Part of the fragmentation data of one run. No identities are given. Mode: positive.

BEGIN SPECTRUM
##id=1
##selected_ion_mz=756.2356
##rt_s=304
# peak_mz  rel. int. (%)
89.0616  4
115.0656  2
124.0865  6
133.0860  3
145.0296  4
173.8100  3
177.0547  17
178.0565  3
188.1077  2
213.0573  3
221.1431  2
236.0036  3
243.2521  3
250.0184  3
285.1112  3
369.1325  5
370.1311  5
388.1082  7
388.1769  4
390.9579  2
391.1157  100
392.1149  16
397.1146  11
409.1268  7
425.0948  7
429.6571  3
443.1011  3
461.1225  4
462.1131  3
572.1714  6
572.6719  7
573.1739  3
617.1814  4
676.8802  3
753.0053  3
753.4191  5
END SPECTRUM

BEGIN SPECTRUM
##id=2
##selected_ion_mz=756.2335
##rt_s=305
# peak_mz  rel. int. (%)
133.0863  4
135.1144  3
145.0300  7
162.0632  3
177.0549  24
200.9909  3
218.9975  4
219.0658  4
232.0034  3
245.0780  3
269.1039  3
285.1210  3
321.1927  3
369.1435  6
370.1277  3
388.1224  3
389.0825  3
391.1154  100
392.1248  19
397.1105  3
407.0834  4
409.1177  3
425.0907  6
443.0988  6
445.1038  4
461.1111  5
497.8473  3
572.1780  17
572.6744  8
573.1689  5
574.1644  3
588.2272  3
617.1652  3
697.8959  3
730.0234  3
753.4733  3
END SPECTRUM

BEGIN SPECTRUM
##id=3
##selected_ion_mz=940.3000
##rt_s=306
# peak_mz  rel. int. (%)
147.1182  12
149.0612  24
155.0717  33
177.0544  100
213.9906  10
251.0226  15
252.1223  12
285.1029  17
369.1375  26
370.1271  13
378.7261  11
388.1126  38
393.4742  11
397.1156  88
398.1133  21
399.1096  17
407.0870  16
407.4886  10
410.0754  18
425.0948  15
443.1021  82
444.1023  27
445.1190  14
454.3116  10
567.0695  12
572.1738  75
572.6732  75
573.1869  29
573.6925  12
575.1710  10
599.1545  11
617.1788  12
664.4391  11
775.2038  20
776.2098  25
793.2159  14
END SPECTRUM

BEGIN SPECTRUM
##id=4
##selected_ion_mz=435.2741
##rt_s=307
# peak_mz  rel. int. (%)
92.9487  7
123.1125  9
128.1050  8
135.1201  8
137.0598  11
145.1015  7
162.9850  7
179.0292  9
179.0819  9
200.0713  9
202.0981  13
203.9917  8
211.0869  8
233.1081  11
237.2027  11
245.1588  8
247.2149  9
292.1223  14
292.1968  11
319.2538  12
328.1627  9
329.2532  9
332.2286  8
374.2398  9
375.2502  22
391.1491  17
397.2103  8
407.0745  9
408.2392  8
413.1382  9
414.1604  9
420.2506  11
432.3547  8
433.2520  46
433.3441  12
435.2740  100
END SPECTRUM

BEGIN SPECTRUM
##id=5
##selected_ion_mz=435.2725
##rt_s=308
# peak_mz  rel. int. (%)
111.1111  6
128.0584  5
133.0885  5
133.1044  7
135.0784  6
137.1399  9
145.0242  6
157.1017  9
185.1322  6
211.9661  4
231.0581  5
253.0480  5
258.9945  5
259.1612  4
259.1928  5
261.1086  5
266.2445  7
267.2086  6
297.2444  14
317.2236  5
331.2112  4
335.2606  7
355.1234  5
357.2250  6
369.1443  8
375.2492  8
387.1422  10
391.2428  5
405.1109  8
416.3258  5
425.1113  5
432.9948  6
433.2168  6
433.2564  11
433.3305  9
435.2688  100
END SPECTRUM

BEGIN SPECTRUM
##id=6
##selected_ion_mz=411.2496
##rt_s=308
# peak_mz  rel. int. (%)
93.0701  6
119.0496  5
125.0336  7
131.0808  9
135.1198  6
137.0571  5
140.0925  7
143.0865  5
146.1109  6
162.1107  7
173.0733  9
173.0958  8
177.0806  6
179.0975  6
181.1043  6
205.1007  6
223.0962  9
229.1182  7
235.9930  5
260.2024  9
263.1779  6
269.0208  8
271.0704  8
277.1127  6
294.0313  9
299.2483  7
313.2556  6
334.2403  5
338.2618  6
375.2557  10
380.2848  5
394.2991  11
400.1804  9
405.1658  8
409.2849  9
411.2473  100
END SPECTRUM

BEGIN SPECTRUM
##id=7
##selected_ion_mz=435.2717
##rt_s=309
# peak_mz  rel. int. (%)
99.0813  5
116.9867  5
129.0690  4
133.0656  4
155.0896  5
162.1324  4
166.0837  4
169.0704  4
189.1304  4
207.1367  4
254.9839  4
272.0938  4
273.1428  5
289.1326  4
291.1865  5
292.0149  4
297.2433  7
305.2301  4
316.1104  4
333.2407  5
351.1341  5
357.2538  10
375.2592  6
391.1457  8
402.1713  5
402.2324  5
405.1167  5
407.1049  7
416.2530  5
417.1803  4
427.2059  4
433.0559  4
433.1881  5
433.2555  15
433.3133  4
435.2746  100
END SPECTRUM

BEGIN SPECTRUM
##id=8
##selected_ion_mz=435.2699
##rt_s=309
# peak_mz  rel. int. (%)
79.0532  4
95.0852  4
100.0775  4
130.0565  4
133.1022  7
150.1336  4
151.0740  4
155.0812  4
178.9900  6
183.0686  4
215.1595  5
230.0917  5
237.1892  4
259.1669  5
287.9892  4
297.2455  11
333.2393  10
355.1252  5
355.2181  5
357.2418  7
363.2886  5
375.2504  6
376.2659  4
379.2996  5
387.1545  5
405.1620  4
412.1271  6
414.1744  9
415.3181  6
420.2450  4
423.1777  5
428.1735  7
430.1459  5
433.2110  6
433.2603  10
435.2693  100
END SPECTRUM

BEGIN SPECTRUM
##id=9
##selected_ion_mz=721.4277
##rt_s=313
# peak_mz  rel. int. (%)
91.0537  3
99.0434  3
104.0519  3
111.0740  3
117.0898  3
145.0305  5
166.0931  4
177.0584  10
198.0685  3
208.1081  3
231.0633  3
241.1000  5
255.0987  3
285.2603  3
346.7995  3
357.1091  4
378.2721  4
381.1347  4
392.2355  3
395.1434  3
431.2816  5
435.7581  3
437.1357  3
437.1930  100
438.1972  18
439.2005  10
600.8247  3
665.4107  3
670.3734  3
678.3801  3
713.4985  4
715.1078  3
718.1042  3
719.2658  3
719.8802  3
721.4251  3
END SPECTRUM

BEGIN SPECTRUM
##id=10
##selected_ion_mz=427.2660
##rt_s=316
# peak_mz  rel. int. (%)
95.0849  3
99.0789  2
139.1426  2
142.0236  2
143.0685  2
151.1097  2
155.0117  3
168.0666  2
173.0251  2
175.1549  2
198.0497  2
199.1420  2
211.2072  2
215.1458  2
216.0641  2
223.1814  3
229.1981  4
233.1138  2
244.2066  2
254.2501  12
283.1356  2
285.2436  100
285.9014  2
286.2450  20
287.2476  6
307.2586  3
365.2097  7
393.2933  2
408.1132  2
408.2578  16
409.2500  5
409.2999  3
411.2935  2
425.2277  3
425.3212  2
427.2668  8
END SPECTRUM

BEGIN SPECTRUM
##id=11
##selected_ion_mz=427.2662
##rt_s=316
# peak_mz  rel. int. (%)
85.1033  2
97.1016  3
103.0379  2
137.1318  2
142.0250  4
148.0859  2
155.0100  4
155.0677  3
157.1045  2
162.1072  2
163.0725  2
189.1685  2
198.0436  4
199.0516  2
202.1041  2
212.2111  4
216.0665  7
229.2163  3
254.2463  11
255.2491  3
265.1615  3
285.1989  3
285.2427  100
286.2465  15
293.1821  2
353.2429  3
365.2068  11
366.2156  2
369.1357  3
383.6569  3
391.2819  4
408.2525  17
409.3534  3
411.3434  2
425.2153  4
427.2599  14
END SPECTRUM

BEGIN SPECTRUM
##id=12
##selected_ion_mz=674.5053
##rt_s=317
# peak_mz  rel. int. (%)
84.0832  37
115.0835  23
117.0910  88
131.0512  24
135.1013  17
175.1365  34
177.1144  18
189.1093  36
192.9554  19
233.1712  27
247.1510  19
271.1590  18
275.2394  22
291.2151  53
292.2334  25
317.2646  22
323.1768  22
331.1380  18
344.2363  21
353.2516  19
357.1458  18
357.2029  22
359.1377  21
387.1432  20
410.2582  19
429.2646  18
440.1193  20
462.2691  24
554.3173  23
586.1633  19
615.3264  22
626.3138  25
657.4753  60
658.4896  29
659.4939  18
674.5145  100
END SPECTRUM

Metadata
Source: Homo sapiens
Instrument: maXis impact HD
Preparation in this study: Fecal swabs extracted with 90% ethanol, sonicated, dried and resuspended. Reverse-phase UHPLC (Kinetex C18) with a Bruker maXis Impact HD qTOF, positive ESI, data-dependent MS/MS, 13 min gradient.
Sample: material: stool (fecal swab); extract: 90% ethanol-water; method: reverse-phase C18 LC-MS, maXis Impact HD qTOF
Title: American Gut Phase 1 - Metabolomics
MassIVE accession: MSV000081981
